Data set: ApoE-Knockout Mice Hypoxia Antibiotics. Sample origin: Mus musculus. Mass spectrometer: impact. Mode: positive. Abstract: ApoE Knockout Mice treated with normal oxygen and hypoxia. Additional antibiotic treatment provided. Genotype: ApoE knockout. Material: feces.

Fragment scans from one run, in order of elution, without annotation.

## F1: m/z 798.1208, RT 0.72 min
[117.0546,4 133.0516,4 160.0762,100 160.2000,4 161.0790,17 162.0796,4 177.1036,19 215.1441,4 273.1227,4 288.1769,6 391.0835,4 412.0592,6 432.3984,5 472.0254,5 508.6806,4 537.1892,4 551.2182,6 558.1170,4 579.4974,4 621.8688,5 622.0270,24 653.9497,4]

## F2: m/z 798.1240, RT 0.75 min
[160.0475,7 160.0760,100 161.0810,9 166.0860,7 167.0905,6 177.0961,10 178.1139,7 179.0240,7 219.1321,6 351.9762,7 398.8876,6 472.2662,5 486.4856,7 524.5402,6 543.0958,6 546.0459,6 559.0944,5 622.0307,28 761.2954,6]

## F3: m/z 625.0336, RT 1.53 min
[125.9908,2 289.9440,2 309.9558,1 331.9542,3 333.9510,2 351.9604,2 393.9724,5 395.9677,1 413.9759,3 415.9703,3 455.9856,5 457.9828,2 475.9936,4 476.9920,2 477.9883,7 478.9894,2 540.0065,16 541.0093,5 558.0150,6 559.0181,2 622.0287,100 623.0313,37]

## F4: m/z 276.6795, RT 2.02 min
[83.0878,10 86.0957,20 93.0667,16 96.0613,9 107.0478,14 110.0714,100 121.0677,10 129.0980,9 131.0832,13 134.0693,10 155.1120,10 157.0500,9 161.0996,11 166.0497,10 172.1033,9 175.0970,9 178.1347,12 189.0072,9 205.0911,13 205.1424,9 223.1546,15 230.1083,10]

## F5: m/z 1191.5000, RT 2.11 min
[337.2524,10 338.2540,4 462.2668,100 463.2696,36 464.2693,8 478.2635,4 480.2770,76 481.2796,19 482.2799,6 498.2874,60 499.2910,19 500.2874,6 516.2975,13 517.3002,4 1013.5782,14 1014.5785,8 1031.5839,16 1032.5898,7 1093.5330,4 1111.5441,10 1112.5472,5 1113.5454,4]

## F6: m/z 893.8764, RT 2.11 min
[126.0214,4 208.0649,3 209.1301,1 227.1443,2 319.2424,4 337.2515,19 338.2549,5 352.1574,2 462.2664,100 463.2699,22 464.2668,8 465.2674,2 478.2617,3 480.2773,39 481.2808,11 482.2747,3 496.2704,1 498.2867,21 499.2892,6 500.2855,2 516.2964,5 517.3040,2]

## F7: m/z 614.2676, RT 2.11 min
[126.0221,9 159.1161,2 185.1319,2 199.1490,4 208.0642,9 209.1337,4 213.1636,3 227.1433,7 227.1796,3 228.1455,2 241.1930,3 319.2416,11 320.2447,3 337.2514,35 338.2544,8 352.1553,3 462.2663,100 463.2699,29 464.2679,9 480.2769,16 481.2787,5 498.2854,4]

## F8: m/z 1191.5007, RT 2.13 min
[337.2530,15 338.2561,3 462.2668,100 463.2690,37 464.2665,9 480.2765,82 481.2798,24 482.2775,6 498.2865,52 499.2897,20 500.2869,8 516.2962,16 517.2992,5 1013.5748,11 1014.5809,9 1015.5786,3 1031.5848,12 1032.5901,8 1033.5884,3 1093.5319,3 1111.5452,9 1112.5470,5]

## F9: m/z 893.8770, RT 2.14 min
[126.0219,4 209.1318,3 213.1640,2 227.1405,2 229.1597,2 319.2390,10 320.2449,4 337.2528,32 338.2560,6 460.2534,7 462.2657,100 463.2697,40 464.2682,9 478.2627,5 479.2653,2 480.2766,55 481.2801,13 482.2747,4 498.2867,29 499.2906,6 500.2892,2 516.2952,5]

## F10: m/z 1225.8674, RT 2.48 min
[159.1169,1 337.2531,5 338.2563,1 355.2642,61 356.2668,12 357.2692,1 373.2390,3 373.2750,100 374.2776,28 375.2795,3 391.2843,16 392.2871,4 817.5798,4 818.5837,2]

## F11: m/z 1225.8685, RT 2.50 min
[271.1689,5 335.2361,7 336.2408,3 337.2506,7 353.2473,42 354.2505,16 355.2632,60 356.2657,16 371.2587,38 372.2611,13 373.2734,100 374.2766,28 375.2788,4 389.2680,66 390.2719,26 391.2815,17 392.2853,4 407.2787,94 408.2817,38 409.2849,8 814.5511,4 815.5558,3]

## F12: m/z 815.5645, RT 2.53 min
[159.1175,6 161.1330,2 199.1481,2 319.2417,2 335.2368,3 337.2527,12 338.2559,2 343.2628,3 353.2478,16 354.2506,4 355.2307,3 355.2641,100 356.2669,15 371.2581,22 372.2610,5 373.2741,77 374.2770,12 389.2685,11 390.2715,3 391.2841,23 392.2865,4 407.2787,7]

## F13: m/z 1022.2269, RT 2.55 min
[159.1172,3 161.1332,1 319.2419,2 337.2527,7 338.2556,2 343.2622,2 345.2767,1 355.2638,69 356.2661,17 357.2693,2 373.2740,100 374.2771,21 375.2797,3 391.2843,62 392.2872,15 393.2899,3 817.5799,4 818.5823,3]

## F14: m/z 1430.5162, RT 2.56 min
[159.1161,3 319.2403,2 337.2516,9 338.2536,2 343.2624,2 355.2635,48 356.2666,11 357.2712,3 371.2623,2 372.2600,2 373.2735,92 374.2767,30 375.2820,6 391.2842,100 392.2886,25 393.2875,5 405.2649,2 413.2980,1 431.2801,2 817.5795,22 818.5822,11 819.5823,4]

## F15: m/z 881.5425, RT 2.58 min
[147.1167,4 159.1159,6 161.1333,4 181.1200,4 199.1474,4 247.1704,5 319.2383,4 337.2532,23 338.2539,5 343.2640,4 353.2467,6 355.2633,100 356.2660,20 357.2750,22 358.2801,8 371.2583,13 372.2643,5 373.2734,76 374.2766,20 389.2665,4 391.2838,30 392.2844,7]

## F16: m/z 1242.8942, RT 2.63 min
[355.2637,7 356.2668,2 373.2749,100 374.2775,21 375.2799,3 391.2843,9 392.2871,2 409.2935,1 426.3214,28 427.3242,6 431.2761,3 799.5699,4 800.5739,2 817.5814,20 818.5839,11 819.5851,3]

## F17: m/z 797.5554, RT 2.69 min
[147.1193,8 159.1195,11 161.1333,13 184.0703,5 215.1815,7 245.1488,7 247.1719,5 335.2383,10 337.2528,10 343.2583,6 353.2463,32 354.2502,7 355.2628,100 356.2676,23 357.2786,42 358.2849,10 371.2588,39 372.2583,12 373.2745,46 374.2754,16 389.2668,35 390.2730,14]

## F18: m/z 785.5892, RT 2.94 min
[135.1168,6 147.1173,4 161.1340,5 175.1483,5 184.0742,34 207.1388,4 243.2115,4 247.1698,5 261.1845,4 321.2574,4 337.2528,10 338.2540,4 339.2672,16 340.2705,6 355.2628,35 356.2655,13 357.2781,100 358.2803,29 373.2723,24 374.2769,8 375.2883,8 391.2840,7]

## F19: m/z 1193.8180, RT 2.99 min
[413.2667,100 414.2701,27 415.2716,4 431.2762,7 432.2789,2 803.5411,11 804.5436,7 805.5461,2]

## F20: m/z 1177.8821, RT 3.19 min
[146.9795,1 161.1329,1 184.0722,4 189.1641,1 195.1373,2 243.2091,3 275.2026,1 321.2580,2 339.2678,5 340.2711,2 357.2783,100 358.2823,25 359.2847,4 375.2890,16 376.2921,4 393.2948,2 767.5790,2 782.5642,4 783.5619,2 785.5867,11 786.5957,5 787.5941,2]

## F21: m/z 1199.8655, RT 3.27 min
[184.0740,4 204.0856,2 357.2769,2 413.2659,92 414.2689,29 415.0218,1 415.2813,100 416.2847,24 417.2870,5 420.2297,1 433.2921,29 434.2933,11 435.3005,2 615.7789,1 747.4814,1 805.5540,3 806.4813,1 806.5585,2 807.5695,14 808.5783,8 809.5696,3 810.5990,2]

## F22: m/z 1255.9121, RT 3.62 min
[104.1071,17 125.0010,2 184.0740,100 185.0762,5 459.2450,1 478.3283,3 496.3386,47 497.3429,14 498.3430,3 510.3540,3 518.3203,8 519.3219,2 760.5817,27 761.5878,11 762.5870,4 762.9864,2 763.4812,1 1010.6451,2 1011.1509,3 1011.6480,2 1014.6505,2 1255.9128,13]

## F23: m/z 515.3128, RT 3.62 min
[86.0959,3 95.0857,1 104.1071,33 105.1092,1 146.9818,23 164.9939,2 176.9937,1 184.0736,3 216.9789,3 240.1001,2 313.2735,28 314.2767,2 415.2209,3 419.2534,2 449.2065,2 459.2472,100 460.2505,12 478.2643,2 478.3288,4 479.3295,2 485.7747,2 515.3100,2]

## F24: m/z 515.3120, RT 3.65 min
[86.0961,5 104.1070,39 105.1081,3 109.1024,1 146.9817,27 163.0153,2 164.9940,2 180.9588,1 184.0732,5 216.9799,5 239.2387,2 313.2730,30 314.2745,3 415.2203,4 449.1948,2 459.2479,100 460.2510,14 478.2617,2 478.3281,5 479.3292,2 485.7733,1 515.3082,2]

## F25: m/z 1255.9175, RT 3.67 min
[104.1070,13 105.1075,1 184.0743,100 185.0763,8 459.2448,2 478.3261,2 496.3394,39 497.3421,10 498.3466,2 510.3514,2 518.3228,5 519.3266,1 760.5829,24 761.5873,15 762.5898,6 1010.6423,2 1013.6544,1 1255.9146,11]

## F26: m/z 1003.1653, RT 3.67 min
[104.1067,83 169.0813,7 184.0736,60 185.0781,7 313.2727,7 322.2084,6 385.0505,7 459.2473,44 460.2541,8 485.2724,7 495.9134,7 496.3397,96 497.3423,37 498.2924,8 498.3609,8 518.3224,100 519.2703,9 519.3251,40 568.3358,6 610.3339,8 777.0142,8 991.6764,22]

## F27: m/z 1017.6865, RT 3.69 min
[104.1075,17 105.1095,2 184.0742,100 185.0776,6 198.0897,2 459.2481,3 460.2537,3 478.3265,4 485.2638,2 496.3391,42 497.3428,10 498.3455,3 504.3409,2 505.3468,2 518.3215,11 519.3253,4 522.3555,40 523.3593,7 524.3556,2 544.3387,3 625.4560,1 1017.6895,10]

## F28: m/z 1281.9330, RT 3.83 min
[104.1075,12 146.9785,4 184.0738,100 185.0758,12 485.2576,5 496.3337,4 504.3540,4 510.3506,7 522.2619,3 522.3555,40 523.3613,10 544.3359,8 545.3305,8 723.4897,3 754.3559,3 760.5824,27 761.5885,17 762.5970,5 763.5770,5 774.6043,4 782.5675,5 1281.9336,21]

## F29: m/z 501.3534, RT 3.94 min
[86.0903,7 104.1074,8 106.1132,10 109.1044,8 119.0888,10 125.0931,8 159.1032,8 171.1174,7 184.0724,15 187.1149,9 234.1436,8 241.0592,7 278.2513,10 302.0309,8 329.2126,8 343.2222,7 345.0878,7 355.2268,7 441.2224,8 457.2179,12 499.3267,9 501.3517,100]

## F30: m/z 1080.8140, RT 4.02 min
[86.0957,3 146.9825,24 164.9921,4 184.0762,3 478.3257,2 577.5174,9 578.5250,4 579.5187,2 599.5009,23 600.5024,12 601.5001,2 723.3833,3 723.4916,29 724.4958,16 725.5028,4 726.5136,2 780.5572,2 782.3953,2 782.5652,100 783.5698,42 784.5692,14 785.5716,3]

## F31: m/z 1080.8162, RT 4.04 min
[86.0947,6 146.9819,33 164.9930,6 184.0700,5 478.3342,2 526.3202,4 577.5193,9 578.5250,3 599.4999,25 600.5053,12 601.5003,4 612.4954,3 723.4946,40 724.4890,12 725.4872,3 760.5958,3 782.3998,4 782.5641,100 783.5674,38 784.5724,13 785.5764,4 794.5629,3]

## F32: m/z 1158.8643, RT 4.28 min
[86.0968,13 104.1054,7 146.9827,28 164.9940,8 184.0736,48 282.2919,6 504.3090,9 546.3503,10 547.3528,6 577.5120,7 599.5015,17 723.4883,38 724.4899,12 725.5055,8 756.5493,9 760.5781,10 780.5518,10 781.9728,6 782.5660,100 783.5687,68 784.5723,15 798.5202,8]

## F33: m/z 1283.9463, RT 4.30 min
[86.0941,2 104.1055,4 184.0740,100 185.0767,8 186.0757,4 506.3636,3 524.2376,2 524.2936,2 524.3709,34 525.3745,13 526.3728,2 546.3542,3 756.5396,2 757.5568,2 760.4402,4 760.5832,36 761.5863,19 762.5929,4 782.5671,5 783.5697,2 863.6786,2 1283.9518,13]

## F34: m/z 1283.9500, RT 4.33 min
[104.1073,4 125.0005,1 184.0739,100 185.0766,6 186.0758,2 506.3602,2 507.3649,1 524.3702,32 525.3746,7 526.3776,2 546.3494,3 760.5850,26 761.5871,15 762.5908,4 1283.9458,11]

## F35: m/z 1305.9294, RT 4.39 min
[86.0995,11 104.1060,53 146.9821,20 164.9925,9 184.0745,100 198.0852,7 487.2773,36 524.3697,39 525.3773,10 546.3505,92 547.3581,30 577.5038,7 599.5031,16 723.4911,25 724.4891,12 782.5612,95 783.5686,50 784.5820,33 785.5961,7 786.5941,13 1070.7383,9 1305.9354,41]

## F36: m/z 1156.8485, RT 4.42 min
[86.0952,7 104.1084,10 146.9830,31 164.9950,10 184.0721,24 546.3437,10 577.5128,8 599.4973,9 601.5090,7 723.4952,32 724.5068,18 735.5649,6 760.5831,6 761.5889,9 782.5661,100 783.4346,9 783.4876,7 783.5679,46 784.4933,12 784.5654,20 856.5803,9 857.5715,16]

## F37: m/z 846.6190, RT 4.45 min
[86.0947,3 104.1068,38 105.1105,3 146.9839,5 151.1449,1 184.0756,4 257.2175,1 341.3029,5 443.2394,2 473.2516,1 485.2641,2 487.1653,2 487.2801,73 488.2841,16 489.2708,3 489.3061,4 545.3239,2 546.2335,1 546.3519,100 547.3547,31 548.3571,6 549.2855,2]

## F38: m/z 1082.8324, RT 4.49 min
[86.0968,2 146.9819,22 164.9926,3 467.2543,1 577.5173,6 578.5211,3 599.4998,16 600.5031,6 601.5067,1 723.4927,28 724.4949,12 725.5001,4 782.5659,100 783.5692,44 784.5722,12 785.5751,1]

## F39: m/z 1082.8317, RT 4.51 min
[86.0961,3 146.9824,32 164.9928,2 184.0724,2 441.2403,1 504.3504,2 526.3311,2 577.5198,8 578.5275,4 599.5005,21 600.4991,12 723.4924,34 724.4941,14 725.4974,5 780.5513,1 781.6144,2 782.4122,2 782.5648,100 783.5671,47 784.4470,1 784.5719,15 785.5731,2]

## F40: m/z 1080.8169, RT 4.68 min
[86.0966,3 146.9821,19 147.9874,1 164.9927,2 467.2500,1 577.5194,6 578.5223,3 599.5005,15 600.5045,7 601.5040,1 723.4921,26 724.4954,12 725.4929,3 780.5495,1 782.4299,2 782.5659,100 783.5697,48 784.5721,11 785.5735,2]

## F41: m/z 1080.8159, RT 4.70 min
[86.0954,2 146.9821,20 164.9920,2 577.5182,5 578.5223,3 599.5004,15 600.5028,6 601.5073,1 723.4918,25 724.4955,11 725.5025,3 782.5659,100 783.5692,41 784.5723,10 785.5771,2]

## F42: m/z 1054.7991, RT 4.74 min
[86.0961,8 87.0996,4 123.1077,4 146.9818,29 239.2416,3 275.1411,4 287.1575,3 500.3192,5 531.2942,3 551.5015,7 552.5145,4 573.4843,12 574.4806,5 696.5106,6 697.4733,19 698.4845,10 755.6103,5 756.5482,100 757.5551,36 758.4977,3 758.5501,16 782.5631,7]

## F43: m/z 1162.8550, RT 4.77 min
[124.9997,16 146.9842,88 164.9922,12 184.0751,98 185.0820,19 527.3353,13 573.4906,13 577.5168,22 599.5036,32 600.5037,31 625.5195,13 723.4884,55 724.4995,49 756.5428,18 757.5579,18 758.5591,15 760.5900,14 774.6068,14 782.5691,100 783.5723,69 784.5700,30 806.5583,20]

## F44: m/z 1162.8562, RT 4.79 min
[146.9810,30 184.0462,13 184.0724,56 185.0749,9 186.0750,6 577.5094,8 599.4979,12 600.4122,6 600.4916,11 601.5124,9 723.4940,40 724.4907,6 725.4990,12 756.5453,8 760.5701,7 782.5649,100 783.5727,46 784.5681,20 785.5861,9 786.5974,8 808.5814,6 810.6292,9]

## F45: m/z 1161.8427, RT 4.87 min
[86.0974,7 146.9827,31 164.9923,8 184.0740,37 186.0787,4 198.0913,5 428.3800,4 504.3456,3 577.5214,9 599.4980,27 600.5028,11 723.4902,35 724.4990,15 725.4896,7 756.5519,11 760.5833,8 761.5839,4 780.0566,3 782.5672,100 783.5713,60 784.5731,21 806.5584,4]

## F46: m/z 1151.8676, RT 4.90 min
[146.9836,18 147.9814,4 184.0738,100 185.0776,9 551.5052,3 577.5273,3 599.5038,8 600.5056,5 697.4799,4 723.4934,19 724.4924,11 725.4912,4 756.5538,5 757.5615,5 760.5839,20 761.5852,9 762.5833,4 782.4652,4 782.5631,36 783.5687,17 784.5731,8 796.5603,3]

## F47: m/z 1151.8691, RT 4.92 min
[86.0934,4 113.1050,4 146.9822,25 164.9900,4 184.0737,100 185.0767,11 573.4833,4 577.5214,7 578.5110,5 599.5008,18 600.4891,8 697.4950,5 698.4814,4 723.4949,18 724.4859,8 725.4786,6 756.5573,13 760.5810,36 761.5892,16 782.5690,51 783.5707,35 784.5756,6]

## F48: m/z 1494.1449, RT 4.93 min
[98.9777,1 104.1107,1 125.0035,2 146.9898,1 184.0738,100 185.0750,4 198.0929,2 478.3162,1 484.5907,1 512.1960,2 734.5640,19 735.5721,9 736.5781,3 749.5706,1 760.5870,14 761.5847,7 762.5786,4 763.5783,2 763.6168,2 782.5718,5 783.5634,2 1494.1566,11]

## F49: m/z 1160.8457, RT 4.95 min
[86.0976,3 146.9821,27 164.9929,5 184.0749,39 185.0733,4 198.0895,4 500.3087,4 573.5056,3 577.5216,5 578.5215,5 599.4965,17 600.5081,6 723.4905,27 724.4965,16 725.4930,6 756.5443,4 775.6047,3 782.4395,5 782.5658,100 783.5693,61 784.5725,10 785.5772,3]

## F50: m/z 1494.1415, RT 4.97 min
[125.0033,2 139.0131,2 184.0737,100 185.0758,9 198.0891,3 723.4871,2 724.4996,2 731.5876,2 734.4814,2 734.5661,17 735.5740,10 736.5563,2 736.5721,2 756.5195,2 756.5560,5 760.4902,2 760.5848,19 761.5857,11 782.5709,8 783.5453,4 1491.0828,2 1494.1470,10]

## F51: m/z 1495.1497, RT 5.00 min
[86.0963,3 98.9870,2 124.9988,3 146.9811,2 183.9991,1 184.0738,100 185.0773,4 186.0765,3 198.0902,5 734.4753,2 734.5697,17 735.5711,9 736.5745,3 757.5494,2 760.5820,21 761.5826,7 762.5850,4 774.6089,2 782.5775,6 783.5812,2 784.5770,1 1495.1487,11]

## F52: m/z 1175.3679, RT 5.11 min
[86.0952,15 146.9816,28 184.0734,100 185.0803,11 186.0921,8 577.5182,16 599.5005,24 600.4890,7 625.5210,7 649.5205,9 723.4942,21 724.4969,28 760.5846,9 782.5636,51 783.5711,38 784.5750,12 795.5502,8 806.5653,11 808.5829,28 809.5768,11 811.6044,14 816.5781,10]

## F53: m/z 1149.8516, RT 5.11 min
[86.0934,3 146.9826,18 164.9924,3 184.0744,100 185.0757,5 467.2407,3 574.4938,3 577.5210,6 599.5048,11 600.5038,4 697.4767,5 698.4919,3 723.4929,17 724.5019,11 756.5537,12 757.5580,8 758.5704,3 760.5808,26 761.5832,8 782.5657,44 783.5707,19 784.5704,10]

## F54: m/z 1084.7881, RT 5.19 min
[146.9828,37 164.9763,8 164.9950,11 184.0728,8 185.0801,5 197.0888,6 207.1067,6 265.2494,7 526.3139,6 577.3719,6 577.5232,11 578.5217,9 599.4994,27 600.5049,10 649.1270,6 723.4897,43 724.4964,19 782.5607,100 783.3621,6 783.5707,48 784.5687,23 807.5604,5]

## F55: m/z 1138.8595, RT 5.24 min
[146.9796,21 184.0732,100 185.0769,14 198.0927,5 551.4985,7 573.4921,10 574.4969,5 577.5198,5 599.4985,6 697.4794,8 723.4924,11 724.4969,5 734.5563,7 756.5510,15 757.5461,21 758.5402,6 760.5847,15 761.5858,12 782.5653,17 783.5657,15 783.5775,12 784.5416,7]

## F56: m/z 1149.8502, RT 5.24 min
[146.9809,21 164.9904,4 184.0742,100 185.0782,10 198.0912,4 577.5199,6 578.5171,3 599.5021,17 600.4976,6 697.4753,6 723.4938,16 724.4954,9 725.4902,5 756.5537,11 757.5542,6 760.5864,23 761.5835,18 762.5876,4 782.4354,3 782.5639,48 783.5680,20 784.5761,5]

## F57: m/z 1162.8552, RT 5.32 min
[86.0965,5 146.9816,34 164.9946,5 184.0742,49 198.0857,6 467.2476,5 526.3398,4 577.5248,7 599.5004,24 600.5056,16 723.3834,5 723.4929,34 724.4144,4 724.4921,18 725.5013,5 756.5432,5 760.5837,7 761.5843,8 775.6086,4 782.5649,100 783.5698,51 784.5724,17]

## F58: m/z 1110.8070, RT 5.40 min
[86.0954,3 146.9827,23 147.9868,1 164.9926,3 467.2521,1 504.3461,1 577.5176,6 578.5214,2 579.5278,1 599.4994,22 600.5060,7 601.5051,2 723.4940,33 724.4948,14 725.4993,4 726.4973,1 782.5661,100 783.5704,41 784.5726,15 785.5738,2]

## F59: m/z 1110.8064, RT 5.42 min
[86.0970,4 146.9828,31 164.9945,2 184.0744,2 467.2520,1 478.3294,1 526.3249,1 577.5187,9 578.5222,4 599.5002,19 600.5038,11 601.5103,3 723.3616,1 723.4930,32 724.4955,19 725.5005,4 782.5660,100 783.5681,46 784.4418,1 784.5688,11 785.5813,1]

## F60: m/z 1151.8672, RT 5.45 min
[86.0987,8 146.9814,15 184.0740,100 185.0783,10 186.0823,3 198.0880,2 577.5212,4 599.4957,10 600.5032,3 723.4962,15 724.4944,7 756.4887,2 756.5538,8 757.5500,6 760.5817,23 761.5270,3 761.5878,10 762.5969,3 782.5651,48 783.5702,18 784.5710,7 785.5664,4]

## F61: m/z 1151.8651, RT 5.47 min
[125.0002,3 146.9821,12 184.0742,100 185.0785,9 186.0805,3 198.0883,4 577.5177,4 599.5001,6 600.5035,4 697.4777,3 723.4926,7 724.4979,7 725.5130,2 756.5539,6 757.5576,4 760.5813,21 761.5906,11 762.5886,3 782.5638,29 783.5683,17 784.5679,7 785.5703,3]

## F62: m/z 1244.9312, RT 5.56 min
[86.0976,4 146.9811,19 164.9938,3 168.0655,2 184.0653,3 239.2364,2 577.5143,5 599.4368,8 599.5031,12 600.5086,6 632.3221,2 723.4940,28 724.4949,20 725.1053,2 725.4881,4 782.2711,2 782.4129,4 782.5661,100 783.4818,6 783.5673,47 784.5677,15 785.5880,2]

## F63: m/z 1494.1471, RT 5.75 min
[86.0985,3 104.0882,1 124.9999,2 184.0738,100 185.0787,7 186.0766,4 198.0916,5 551.5172,1 723.4840,2 734.5710,18 735.5730,7 736.5684,1 756.5383,3 760.5851,18 761.5895,8 762.5952,2 763.5991,1 774.5966,2 775.5891,2 782.5593,1 783.5807,2 1494.1609,11]
